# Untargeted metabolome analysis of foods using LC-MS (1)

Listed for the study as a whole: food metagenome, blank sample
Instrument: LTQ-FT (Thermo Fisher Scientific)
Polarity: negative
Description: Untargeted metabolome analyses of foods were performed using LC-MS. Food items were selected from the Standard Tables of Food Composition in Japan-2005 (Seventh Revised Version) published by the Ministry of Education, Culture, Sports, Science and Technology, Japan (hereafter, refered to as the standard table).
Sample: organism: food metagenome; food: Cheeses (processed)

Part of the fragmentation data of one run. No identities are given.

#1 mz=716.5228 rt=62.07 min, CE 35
strong (>30%): 255.310 281.301
medium (5-30%): 452.311 478.391
weak (<5%): 279.982 542.954 562.210 664.901 669.930 672.134

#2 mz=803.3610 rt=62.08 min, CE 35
strong (>30%): 674.411
medium (5-30%): 244.099 471.272 559.392 741.574 759.793 767.247 785.055
weak (<5%): 595.067 715.683

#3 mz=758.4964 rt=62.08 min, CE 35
strong (>30%): 671.496
medium (5-30%): 391.252 409.348 415.266 713.316 740.332
weak (<5%): 389.458 689.906 727.425 737.923

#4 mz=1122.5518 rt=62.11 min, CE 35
strong (>30%): 1104.591
medium (5-30%): 374.258 733.498 746.514 913.556 957.402 1060.426
weak (<5%): 489.372 632.382 804.459

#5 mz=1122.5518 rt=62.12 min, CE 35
strong (>30%): 957.463 1104.584 1105.547
medium (5-30%): 374.234 489.332 733.458 746.472 747.392 913.562 958.443

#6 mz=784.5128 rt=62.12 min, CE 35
strong (>30%): 697.445
medium (5-30%): 281.319 417.340 435.346
weak (<5%): 279.295 415.139 694.279 735.966

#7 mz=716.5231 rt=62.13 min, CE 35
strong (>30%): 255.223 281.349
medium (5-30%): 452.299 698.285
weak (<5%): 279.178 625.860 627.210

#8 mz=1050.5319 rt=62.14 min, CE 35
strong (>30%): 1032.515
medium (5-30%): 374.355 489.366 674.478 733.533 790.388 885.632 918.626 988.634
weak (<5%): 656.863

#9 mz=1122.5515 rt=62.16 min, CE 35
strong (>30%): 957.539 1104.530
medium (5-30%): 374.304 733.508 746.432 747.407 913.414
weak (<5%): 489.329 632.420 1060.564

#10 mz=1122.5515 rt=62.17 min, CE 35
strong (>30%): 1104.542 1105.568
medium (5-30%): 374.183 489.316 733.443 746.438 747.506 913.510 957.426 958.559

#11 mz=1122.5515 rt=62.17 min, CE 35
strong (>30%): 1105.542 1106.490
medium (5-30%): 733.508 734.498 746.481 747.452 748.420 914.528 957.669 958.480

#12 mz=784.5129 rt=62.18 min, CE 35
strong (>30%): 697.440
medium (5-30%): 281.285 417.377
weak (<5%): 279.067 419.477 435.479

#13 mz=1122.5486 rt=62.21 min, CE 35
strong (>30%): 1104.504
medium (5-30%): 374.296 733.511 746.437 747.549 913.557 957.557
weak (<5%): 489.407 715.458 1060.564

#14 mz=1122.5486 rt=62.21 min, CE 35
strong (>30%): 1104.547 1105.561
medium (5-30%): 374.259 489.389 733.446 746.615 747.482 913.502 957.452 958.582

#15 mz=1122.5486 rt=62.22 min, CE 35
strong (>30%): 1105.497 1106.616
medium (5-30%): 374.226 734.526 746.555 747.468 748.430 914.535 958.442 959.479

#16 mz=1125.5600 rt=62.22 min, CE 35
strong (>30%): 1106.520
medium (5-30%): 734.491 735.505 747.473 748.478 749.480 915.577 958.598 959.473 1107.632

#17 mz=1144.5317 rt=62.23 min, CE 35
strong (>30%): 396.297
medium (5-30%): 755.272 1126.435
weak (<5%): 352.149 511.397 768.625 826.595 836.318 1072.674 1100.637

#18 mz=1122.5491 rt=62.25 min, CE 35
strong (>30%): 1105.534 1106.572
medium (5-30%): 374.243 734.485 747.496 748.444 914.533 957.674 958.469 959.535

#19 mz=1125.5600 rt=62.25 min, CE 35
strong (>30%): 1106.513
medium (5-30%): 734.513 735.509 747.621 748.502 749.495 915.562 958.406 959.399 1107.574

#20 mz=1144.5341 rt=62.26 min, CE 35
strong (>30%): 396.281
medium (5-30%): 755.375 925.413 1126.345
weak (<5%): 352.269 507.387 511.279 826.380 897.630 1072.632

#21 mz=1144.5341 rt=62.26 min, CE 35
strong (>30%): 396.215
medium (5-30%): 397.334 511.355 755.448 1126.502
weak (<5%): 756.419 826.598 827.508 925.546 1127.567

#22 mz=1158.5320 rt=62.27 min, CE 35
strong (>30%): 1135.758
medium (5-30%): 851.480 1113.951 1127.000 1140.425
weak (<5%): 1139.438 1141.289

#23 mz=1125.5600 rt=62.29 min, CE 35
strong (>30%): 1106.520
medium (5-30%): 734.494 747.508 748.490 749.408 915.539 958.423 959.436 1062.565 1107.610

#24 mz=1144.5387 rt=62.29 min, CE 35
strong (>30%): 396.284
medium (5-30%): 755.457 768.390 1126.428
weak (<5%): 352.298 511.310 658.435 826.309 836.319 925.502

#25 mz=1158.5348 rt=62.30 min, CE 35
strong (>30%): 1114.126 1118.103
medium (5-30%): 411.683 740.516 771.121 930.543 983.391

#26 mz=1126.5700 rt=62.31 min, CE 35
strong (>30%): 1107.511 1108.534
medium (5-30%): 736.546 748.485 749.444 750.463 916.584 959.495 960.472 961.474

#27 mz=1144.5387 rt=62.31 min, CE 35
strong (>30%): 396.222
medium (5-30%): 397.258 511.321 755.550 1126.356
weak (<5%): 756.343 768.474 925.490 926.580 1127.444

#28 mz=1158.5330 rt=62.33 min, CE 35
strong (>30%): 1114.012 1135.916
medium (5-30%): 690.346 1005.413

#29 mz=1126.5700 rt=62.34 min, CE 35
strong (>30%): 1107.479
medium (5-30%): 735.470 736.453 747.473 748.471 749.452 916.544 959.497 960.447 1108.512

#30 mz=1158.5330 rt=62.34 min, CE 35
strong (>30%): 1115.384 1136.740
medium (5-30%): 371.177 1122.188 1142.567
weak (<5%): 1141.767

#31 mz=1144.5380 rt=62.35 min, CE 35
strong (>30%): 396.213
medium (5-30%): 397.346 755.450 1126.365
weak (<5%): 511.417 756.387 768.594 826.489 925.455 1127.243

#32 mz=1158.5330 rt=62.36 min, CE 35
strong (>30%): 412.249 1088.461 1142.398
medium (5-30%): 766.336 771.413 784.374 898.093 900.693 1071.513 1116.367

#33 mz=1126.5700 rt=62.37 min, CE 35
strong (>30%): 1107.534 1108.611
medium (5-30%): 375.213 735.486 748.469 749.446 916.519 959.463 960.432 961.418

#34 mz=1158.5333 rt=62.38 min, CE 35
strong (>30%): 739.845 873.044 1114.583
medium (5-30%): 815.779 957.393 1123.810 1136.036 1137.729 1140.834

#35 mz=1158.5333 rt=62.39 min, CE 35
strong (>30%): 412.251 1088.602 1142.512
medium (5-30%): 674.276 771.428 814.398 898.462 941.694 1071.476 1116.488

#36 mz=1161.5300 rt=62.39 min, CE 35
strong (>30%): 412.189 772.349 1089.401
medium (5-30%): 413.390 771.312 942.436 1072.474 1088.455 1142.705 1143.503

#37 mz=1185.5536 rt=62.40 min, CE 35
strong (>30%): 795.627 796.511 907.027 1113.667 1141.592
medium (5-30%): 437.305 827.323 966.594 1155.883 1167.116

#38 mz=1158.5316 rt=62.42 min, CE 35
strong (>30%): 984.703 994.153 1006.963 1114.760 1136.929
medium (5-30%): 428.315 428.925 705.529 1096.880

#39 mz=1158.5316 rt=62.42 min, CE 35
strong (>30%): 412.293 771.412 1088.557 1142.473
medium (5-30%): 527.229 898.494 900.522 941.457 1070.912 1116.626

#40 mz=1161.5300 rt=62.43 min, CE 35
strong (>30%): 412.181 413.076 771.371 1088.489 1089.506 1117.606
medium (5-30%): 941.704 1121.441 1142.553 1143.492

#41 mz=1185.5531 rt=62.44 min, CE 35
strong (>30%): 351.125 368.204 698.412 752.127 778.435 965.380 1052.778 1140.902 1141.534 1167.696

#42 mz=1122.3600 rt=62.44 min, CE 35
strong (>30%): 1104.501
medium (5-30%): 374.173 489.316 733.500 746.451 747.477 913.632 957.523
weak (<5%): 715.422 1060.565

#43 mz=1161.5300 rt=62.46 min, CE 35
strong (>30%): 412.215 413.215 771.329 1088.405 1089.522 1143.522
medium (5-30%): 772.134 901.441 1071.281 1142.485

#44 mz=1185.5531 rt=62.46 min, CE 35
strong (>30%): 699.596 795.369 796.176 966.476 989.012 1095.634 1113.289 1140.885 1141.666 1167.533

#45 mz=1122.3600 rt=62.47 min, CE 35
strong (>30%): 1104.515
medium (5-30%): 374.262 489.394 733.449 746.449 747.531 913.608 957.443 1060.520
weak (<5%): 715.475

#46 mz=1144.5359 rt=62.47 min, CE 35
strong (>30%): 396.209 397.321
medium (5-30%): 398.200 755.466 756.460 827.255 926.661 1127.542 1128.516
weak (<5%): 511.452

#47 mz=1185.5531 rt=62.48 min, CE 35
strong (>30%): 779.397 796.379 797.461 886.356 984.119 1053.432 1114.311 1142.283 1166.839 1168.182

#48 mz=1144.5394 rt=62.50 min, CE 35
strong (>30%): 396.217 397.325
medium (5-30%): 398.397 511.369 755.523 756.547 757.497 1127.571 1128.647
weak (<5%): 926.359

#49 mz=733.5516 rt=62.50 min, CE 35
strong (>30%): 673.596
weak (<5%): 646.496 715.238

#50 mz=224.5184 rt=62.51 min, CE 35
strong (>30%): 181.169 206.003 207.039 209.134 210.267
medium (5-30%): 158.967 165.051 179.105 183.024 207.676

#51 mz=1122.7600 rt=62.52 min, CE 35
strong (>30%): 1104.548
medium (5-30%): 374.263 489.363 733.471 746.410 747.413 913.488 957.490 1060.488
weak (<5%): 715.514

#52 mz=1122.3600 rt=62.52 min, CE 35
strong (>30%): 1104.532
medium (5-30%): 374.237 489.405 733.482 746.488 747.530 913.519 957.443
weak (<5%): 804.393 1060.585

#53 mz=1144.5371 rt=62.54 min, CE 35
strong (>30%): 396.228 397.295
medium (5-30%): 398.323 512.333 756.463 757.449 827.415 1084.260 1127.369 1128.495

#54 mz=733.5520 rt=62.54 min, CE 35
strong (>30%): 673.655

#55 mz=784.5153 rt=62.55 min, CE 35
strong (>30%): 697.577
medium (5-30%): 279.251 415.251 417.225 696.936 744.325 766.462
weak (<5%): 435.321 581.317 740.620

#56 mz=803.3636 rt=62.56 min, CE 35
strong (>30%): 674.390
medium (5-30%): 244.107 487.313 559.354 741.413 785.260
weak (<5%): 242.997 558.448 715.869 759.337

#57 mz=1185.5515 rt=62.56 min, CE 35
strong (>30%): 434.270 438.317 796.751 1060.168 1097.834 1102.812 1114.910 1115.546 1167.533
medium (5-30%): 797.557

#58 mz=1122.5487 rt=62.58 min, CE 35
strong (>30%): 957.462 1104.498
medium (5-30%): 374.319 733.400 746.460 747.407 913.604 1060.498
weak (<5%): 489.403 804.582

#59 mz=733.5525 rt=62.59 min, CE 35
strong (>30%): 673.644

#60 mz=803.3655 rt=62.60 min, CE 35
strong (>30%): 674.392
medium (5-30%): 244.193 487.361 559.334 759.405 785.448
weak (<5%): 429.244 515.575 656.194 741.390

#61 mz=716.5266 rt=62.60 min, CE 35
strong (>30%): 255.279 281.294
medium (5-30%): 452.542
weak (<5%): 279.041 283.266 478.483 588.780 671.153 698.297 698.996

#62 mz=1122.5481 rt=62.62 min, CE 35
strong (>30%): 1104.531
medium (5-30%): 374.260 733.439 746.464 747.429 913.532 957.472 1060.627
weak (<5%): 489.337 715.503

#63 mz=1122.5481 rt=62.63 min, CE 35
strong (>30%): 957.463 1104.570 1105.606
medium (5-30%): 374.293 733.449 734.421 746.483 747.500 913.510 958.464

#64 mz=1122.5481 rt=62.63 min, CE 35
strong (>30%): 1105.495 1106.565
medium (5-30%): 374.279 734.516 747.457 748.431 914.527 957.413 958.442 959.507

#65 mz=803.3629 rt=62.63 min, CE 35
strong (>30%): 674.365
medium (5-30%): 244.084 487.312 559.259 759.565 785.348
weak (<5%): 515.406 558.354 656.467 741.470

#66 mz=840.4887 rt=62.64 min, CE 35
strong (>30%): 709.536
medium (5-30%): 482.544 489.662 492.505 538.300 579.424 665.427 669.491 710.418
weak (<5%): 464.422

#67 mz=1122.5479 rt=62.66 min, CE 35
strong (>30%): 1104.630
medium (5-30%): 374.219 733.448 746.460 747.560 913.600 957.599
weak (<5%): 489.440 632.428 1060.667

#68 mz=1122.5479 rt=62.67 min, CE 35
strong (>30%): 957.457 1104.510 1105.606
medium (5-30%): 374.272 489.406 733.393 746.453 747.459 913.553 958.515

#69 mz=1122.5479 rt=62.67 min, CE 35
strong (>30%): 1105.544
medium (5-30%): 734.534 746.531 747.482 748.483 914.551 957.655 958.471 959.573 1106.602

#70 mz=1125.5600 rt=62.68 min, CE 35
strong (>30%): 1106.543
medium (5-30%): 734.488 747.466 748.434 749.438 915.546 958.594 959.451 960.525 1107.547

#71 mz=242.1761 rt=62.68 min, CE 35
strong (>30%): 181.141 225.230
medium (5-30%): 224.192

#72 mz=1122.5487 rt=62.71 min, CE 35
strong (>30%): 1105.544 1106.521
medium (5-30%): 374.320 734.442 746.538 747.458 748.459 914.545 958.484 959.457

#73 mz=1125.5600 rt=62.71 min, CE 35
strong (>30%): 1106.505 1107.588
medium (5-30%): 734.445 735.394 747.513 748.434 915.578 958.629 959.466 960.389

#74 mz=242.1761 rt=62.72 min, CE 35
strong (>30%): 181.131 225.147
weak (<5%): 224.182

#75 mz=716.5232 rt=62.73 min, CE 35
strong (>30%): 281.324
medium (5-30%): 434.195 452.318 680.459
weak (<5%): 478.462 670.038 693.080 698.631

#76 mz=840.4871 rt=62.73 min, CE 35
strong (>30%): 709.483
medium (5-30%): 482.465 492.501 579.534 627.616 665.637 669.477 822.363
weak (<5%): 483.341 520.561

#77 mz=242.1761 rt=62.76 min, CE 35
strong (>30%): 181.138 225.184
weak (<5%): 224.119

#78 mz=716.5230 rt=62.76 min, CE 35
strong (>30%): 281.257
medium (5-30%): 253.230 452.224 632.408
weak (<5%): 283.326 416.480 478.340 679.867

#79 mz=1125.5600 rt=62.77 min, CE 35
strong (>30%): 1106.537 1107.620
medium (5-30%): 734.496 747.431 748.464 749.525 915.667 959.333 960.375 1062.698

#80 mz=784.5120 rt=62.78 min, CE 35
strong (>30%): 697.535
medium (5-30%): 417.253
weak (<5%): 279.317 281.333 415.333 435.344 650.314 696.537 744.625

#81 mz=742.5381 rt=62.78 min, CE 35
strong (>30%): 279.341 401.410 478.429 725.103
medium (5-30%): 290.036 340.176 402.121 470.383 696.873 733.742

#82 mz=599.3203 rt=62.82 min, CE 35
strong (>30%): 241.129 315.129 419.334
medium (5-30%): 223.069 308.157 423.136 498.581 511.298 553.018 581.358

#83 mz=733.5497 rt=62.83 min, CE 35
strong (>30%): 673.658 674.715

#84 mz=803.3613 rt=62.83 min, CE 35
strong (>30%): 674.382 675.447
medium (5-30%): 244.233 487.315 559.401 741.385 759.354 760.354 785.381 786.463

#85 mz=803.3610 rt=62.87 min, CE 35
strong (>30%): 674.386 675.520
medium (5-30%): 244.154 487.409 488.515 559.343 785.333 786.405
weak (<5%): 560.521 741.386

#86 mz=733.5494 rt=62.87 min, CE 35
strong (>30%): 673.632 674.663

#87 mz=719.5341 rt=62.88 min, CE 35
strong (>30%): 659.642
weak (<5%): 672.861 683.508 701.222

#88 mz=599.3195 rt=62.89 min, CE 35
strong (>30%): 283.350 419.351
medium (5-30%): 241.007 315.204 507.396 581.205
weak (<5%): 333.284 385.049 538.194 560.690

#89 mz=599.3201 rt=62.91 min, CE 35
strong (>30%): 240.991 315.104 419.303
medium (5-30%): 258.246 449.130 531.415 537.133 553.185 563.302 580.968

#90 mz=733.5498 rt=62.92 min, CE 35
strong (>30%): 673.602 674.628
weak (<5%): 646.550

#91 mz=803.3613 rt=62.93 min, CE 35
strong (>30%): 674.331 675.320
medium (5-30%): 244.166 487.320 488.320 559.365 742.502 759.327 785.318 786.359

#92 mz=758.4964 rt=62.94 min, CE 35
strong (>30%): 671.434
medium (5-30%): 255.201 391.366 415.035 699.793
weak (<5%): 279.150 409.367 677.048 711.990 741.506

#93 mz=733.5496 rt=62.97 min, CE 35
strong (>30%): 673.710

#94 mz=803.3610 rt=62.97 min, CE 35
strong (>30%): 674.436
medium (5-30%): 244.181 487.225 559.299 741.333 759.506 785.435
weak (<5%): 515.493 575.130 767.495

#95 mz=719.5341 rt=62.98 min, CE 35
strong (>30%): 659.650
weak (<5%): 418.764 502.612 646.663 683.422 701.096

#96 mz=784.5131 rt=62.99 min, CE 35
strong (>30%): 697.453 698.461
medium (5-30%): 417.238
weak (<5%): 415.215 418.379 435.362

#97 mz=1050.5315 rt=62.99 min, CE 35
strong (>30%): 674.421 885.492 918.618 1032.589
medium (5-30%): 374.223 733.633 804.487 988.056 997.950 1033.758

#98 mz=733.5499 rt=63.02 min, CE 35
strong (>30%): 673.588

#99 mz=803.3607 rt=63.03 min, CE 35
strong (>30%): 674.413
medium (5-30%): 244.123 487.319 541.375 558.473 559.454 741.509 785.428
weak (<5%): 715.767 767.292

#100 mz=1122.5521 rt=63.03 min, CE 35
strong (>30%): 957.557 1104.626
medium (5-30%): 374.279 489.370 733.419 746.384 747.371 913.519 1060.568
weak (<5%): 728.483
